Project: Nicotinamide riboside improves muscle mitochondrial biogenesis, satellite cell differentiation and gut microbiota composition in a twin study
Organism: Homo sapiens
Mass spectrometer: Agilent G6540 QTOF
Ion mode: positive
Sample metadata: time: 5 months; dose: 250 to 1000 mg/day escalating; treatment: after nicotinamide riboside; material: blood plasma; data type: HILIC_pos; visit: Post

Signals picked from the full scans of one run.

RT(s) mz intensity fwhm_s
192 223.217 3.9e2 3
194 168.124 7.7e2 5
194 266.223 6.5e2 15
194 575.502 5.9e2 6
194 679.510 5.2e2 19
194 226.105 5.0e2 6
194 213.139 4.5e2 5
194 213.198 4.0e2 7
194 147.982 3.9e2 7
194 285.298 8.4e2 16
194 60.080 6.7e2 4
194 628.501 6.2e2 17
195 365.346 5.0e2 7
196 112.896 6.2e2 3
196 358.835 2.0e3 2
196 701.409 1.1e3 5
196 376.298 8.3e2 3
196 190.912 8.2e2 4
196 381.340 7.2e2 18
196 466.292 5.9e2 4
197 183.005 1.1e3 4
197 266.152 8.0e2 5
197 372.262 5.6e2 5
197 230.187 5.4e2 4
197 189.053 9.1e2 10
197 281.161 4.1e2 6
198 156.041 1.6e3 9
198 80.993 1.4e3 7
198 546.723 9.9e2 4
198 965.535 8.2e2 6
198 233.077 7.8e2 5
198 1556.258 5.6e2 3
198 1304.376 4.0e2 5
198 277.103 4.0e2 3
199 503.333 1.9e3 8
199 1384.333 1.8e3 6
199 966.528 1.4e3 7
199 1134.451 1.2e3 7
199 1218.414 1.2e3 8
199 1215.419 1.1e3 6
199 1050.488 1.1e3 7
199 1006.513 1.0e3 6
199 1133.460 9.7e2 3
199 1342.359 8.3e2 5
199 1005.511 7.6e2 6
199 1467.296 6.7e2 5
199 714.649 6.6e2 7
199 1551.260 5.7e2 6
199 837.594 5.5e2 5
199 592.391 4.2e2 8
199 1300.875 4.2e2 5
199 1216.414 2.1e3 6
199 1382.334 1.2e3 7
199 401.265 9.6e2 9
199 1302.374 9.1e2 6
199 1173.436 7.7e2 5
199 922.550 7.3e2 7
199 1341.356 5.7e2 5
199 1425.313 5.0e2 4
199 372.258 4.9e2 9
199 1593.235 3.9e2 4
200 1468.295 1.4e3 6
200 1257.395 8.8e2 5
200 517.348 8.6e2 8
200 1595.243 6.3e2 4
200 417.277 5.2e2 4
200 374.807 2.1e3 7
200 1214.413 1.5e3 7
200 591.386 1.2e3 9
200 473.322 1.2e3 9
200 1089.471 1.0e3 5
200 376.806 9.8e2 7
200 1466.297 9.8e2 6
200 489.317 9.5e2 9
200 1554.251 8.8e2 6
200 1426.315 8.6e2 6
200 1550.262 7.1e2 5
200 1512.275 5.5e2 5
200 1131.959 5.3e2 5
201 459.307 2.2e3 7
201 1047.494 1.4e3 6
201 445.291 1.3e3 7
201 963.535 1.1e3 6
201 882.569 1.1e3 7
201 1049.492 9.9e2 6
201 294.843 9.8e2 5
201 1217.421 8.6e2 5
201 1301.375 8.0e2 5
201 546.728 7.8e2 4
201 504.337 7.3e2 9
201 533.343 6.8e2 9
201 357.238 6.1e2 11
201 561.373 5.9e2 7
201 1509.277 5.4e2 4
201 635.407 5.0e2 11
201 920.550 4.8e2 5
201 884.564 4.1e2 6
201 545.730 3.8e2 5
202 1298.374 1.4e3 6
202 385.270 1.0e3 9
